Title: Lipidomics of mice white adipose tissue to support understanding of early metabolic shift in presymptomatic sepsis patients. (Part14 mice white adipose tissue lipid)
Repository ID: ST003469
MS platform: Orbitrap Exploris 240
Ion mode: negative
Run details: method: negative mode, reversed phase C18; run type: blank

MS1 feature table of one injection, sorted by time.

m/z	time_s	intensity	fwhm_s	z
238.871	6	2.6e4	12	-
522.847	7	2.7e4	10	-
453.859	7	2.7e4	22	-
223.899	8	2.3e4	29	-
438.894	9	2.2e4	18	-
524.789	9	2.5e4	14	-
226.801	13	2.2e4	6	-
476.849	14	2.4e4	6	-
381.859	16	2.2e4	13	-
353.200	16	2.2e4	13	-
514.833	17	2.6e4	10	-
748.746	19	2.7e4	9	-
522.196	20	2.7e4	28	-
275.879	20	2.3e4	25	-
306.919	21	2.3e4	21	-
319.889	21	2.3e4	22	-
522.846	22	2.5e4	15	-
371.840	23	2.7e4	14	-
323.885	23	2.2e4	22	-
749.744	24	2.4e4	10	-
524.789	25	2.5e4	11	-
603.810	26	2.7e4	11	-
324.942	26	2.2e4	14	-
281.854	27	2.6e4	13	-
381.859	27	2.4e4	4	-
273.918	27	2.3e4	8	-
567.772	27	2.3e4	8	-
297.908	28	2.4e4	8	-
634.762	29	2.3e4	12	-
573.790	29	2.8e4	10	-
250.145	29	2.3e4	22	-
660.764	30	3.1e4	6	-
247.840	30	2.4e4	4	-
349.944	32	5.5e4	10	-
267.848	32	3.3e4	4	-
253.827	32	2.2e4	6	-
361.889	33	4.9e4	3	-
240.856	33	3.3e4	4	-
207.930	33	3.2e4	3	-
300.902	33	3.5e4	14	-
504.864	34	5.4e4	4	-
435.894	34	5.1e4	3	-
201.849	34	5.0e4	6	-
531.885	34	4.4e4	3	-
299.919	34	4.0e4	6	-
605.844	34	3.9e4	3	-
287.002	34	3.9e4	3	-
673.832	34	2.5e4	4	-
599.871	34	2.3e4	3	-
265.951	35	5.5e4	4	-
708.826	35	5.4e4	3	-
512.879	35	5.1e4	2	-
672.859	35	5.0e4	2	-
776.814	35	4.7e4	3	-
498.915	35	4.6e4	3	-
308.916	35	4.5e4	3	-
468.897	35	4.5e4	3	-
240.929	35	4.2e4	5	-
802.817	35	4.1e4	3	-
436.877	35	3.9e4	5	-
702.878	35	3.3e4	3	-
984.787	35	3.2e4	3	-
631.820	35	2.6e4	7	-
329.085	35	2.3e4	7	-
439.888	35	5.6e4	5	-
666.841	35	5.2e4	4	-
254.917	35	4.9e4	5	-
928.770	35	4.7e4	3	-
322.904	35	4.6e4	3	-
507.876	35	3.8e4	5	-
575.864	35	3.3e4	3	-
390.892	35	3.3e4	3	-
601.852	35	3.3e4	3	-
208.970	35	3.1e4	6	-
302.985	35	3.1e4	5	-
842.796	35	2.3e4	5	-
328.904	35	2.2e4	5	-
530.866	36	4.7e4	5	-
204.018	36	4.4e4	2	-
261.914	36	4.1e4	6	-
628.874	36	3.9e4	5	-
396.891	36	3.8e4	5	-
663.822	36	3.7e4	3	-
728.812	36	3.7e4	6	-
637.833	36	2.6e4	3	-
370.886	36	2.4e4	5	-
404.882	36	2.2e4	4	-
229.108	36	2.2e4	3	-
312.982	37	5.2e4	3	-
660.824	37	4.4e4	7	-
560.886	37	4.1e4	6	-
395.908	37	3.3e4	6	-
319.872	37	3.2e4	6	-
311.943	37	2.6e4	3	-
301.006	37	2.4e4	5	-
595.834	37	2.4e4	5	-
592.837	37	5.3e4	5	-
424.911	37	5.1e4	8	-
327.015	37	4.6e4	3	-
492.898	37	4.3e4	7	-
